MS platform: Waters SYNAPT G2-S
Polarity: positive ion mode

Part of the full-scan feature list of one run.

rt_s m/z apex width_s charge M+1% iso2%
877 404.1753 1.0e3 20 - - -
877 154.9827 7.2e2 80 - - -
877 174.9728 4.9e2 28 - - -
877 228.1700 4.1e2 45 - - -
877 462.2885 3.9e2 73 - - -
877 258.9399 2.9e2 28 - - -
881 241.2343 8.2e2 156 - - -
881 223.0450 6.5e2 181 - - -
881 265.0054 3.5e2 48 - - -
881 170.1298 2.8e2 28 - - -
881 271.1982 2.5e2 25 - - -
881 148.0959 2.3e2 48 - - -
886 399.0340 1.2e3 141 - - -
886 279.0112 7.6e2 125 - - -
886 346.3095 6.7e2 396 - - -
886 178.1433 4.4e2 76 - - -
886 105.0337 4.3e2 262 - - -
886 212.9885 4.1e2 56 - - -
886 363.3096 3.6e2 56 - - -
886 371.0990 3.0e2 53 - - -
886 192.1241 2.6e2 25 - - -
886 292.1903 2.5e2 60 - - -
889 157.9614 7.3e2 219 - - -
889 375.0975 6.1e2 60 - - -
889 283.0119 5.4e2 169 - - -
889 550.3403 4.1e2 80 - - -
889 407.3358 4.1e2 286 - - -
889 163.9880 4.0e2 106 - - -
889 290.1751 4.0e2 105 - - -
889 360.0225 3.8e2 73 - - -
889 614.1768 3.7e2 28 - - -
889 295.1872 3.1e2 53 - - -
889 253.1919 2.5e2 36 - - -
893 383.0602 1.1e3 63 - - -
893 184.0736 9.2e2 20 - - -
893 143.0136 8.7e2 129 - - -
893 419.0423 5.9e2 61 - - -
893 402.0723 5.5e2 113 - - -
893 354.2845 5.3e2 73 - - -
893 489.2897 4.5e2 32 - - -
893 231.2508 3.1e2 68 - - -
893 225.1590 2.4e2 16 - - -
897 786.5902 4.8e2 45 - - -
897 178.0045 4.0e2 134 - - -
897 332.9511 3.9e2 36 - - -
897 169.9938 3.2e2 41 - - -
897 298.2015 2.5e2 36 - - -
901 245.0269 1.0e3 154 - - -
901 228.0896 9.0e2 105 - - -
901 210.1572 8.1e2 194 - - -
901 144.9819 7.6e2 68 - - -
901 343.0178 5.4e2 23 - - -
901 502.2511 3.3e2 21 - - -
901 689.2094 3.2e2 23 - - -
906 161.0241 1.2e3 68 - - -
906 722.4998 1.0e3 33 1 49 -
906 343.2945 8.4e2 116 - - -
906 327.2024 6.4e2 56 - - -
906 445.2609 6.0e2 48 - - -
906 356.9856 4.5e2 28 - - -
906 495.0207 3.9e2 56 - - -
906 359.1247 3.3e2 40 - - -
906 348.1533 2.8e2 23 - - -
909 189.1352 8.2e2 28 - - -
909 342.0202 6.3e2 21 - - -
909 220.9909 5.5e2 166 - - -
909 358.0643 4.4e2 25 - - -
909 236.1645 4.4e2 134 - - -
909 181.1343 3.8e2 32 - - -
909 424.3630 3.6e2 36 - - -
909 175.1324 3.2e2 56 - - -
909 272.2591 2.7e2 40 - - -
909 199.1315 2.5e2 40 - - -
914 663.4584 1.0e3 40 - - -
914 105.9540 7.1e2 193 - - -
914 252.1948 5.8e2 133 - - -
914 468.3884 5.4e2 65 - - -
914 249.1964 3.9e2 15 - - -
917 151.8620 5.6e2 68 - - -
917 239.1763 4.5e2 33 - - -
917 187.1255 3.7e2 53 - - -
921 209.1654 1.2e3 53 - - -
921 371.2270 5.1e2 106 - - -
921 238.1809 4.1e2 60 - - -
921 212.1642 3.2e2 28 - - -
926 348.3256 5.1e2 88 - - -
926 487.5045 4.2e2 20 - - -
926 176.1067 3.1e2 25 - - -
929 227.1832 1.1e3 356 - - -
929 413.2643 7.7e2 65 - - -
929 418.0351 5.6e2 80 - - -
929 191.0555 4.3e2 53 - - -
929 401.9834 4.0e2 53 - - -
929 399.2500 3.9e2 56 - - -
934 787.6163 1.1e3 28 - - -
934 761.5952 4.9e2 40 - - -
934 270.9755 4.4e2 21 - - -
934 122.9805 4.0e2 45 - - -
937 801.6308 1.3e3 20 1 60 -
937 192.8884 1.2e3 85 - - -
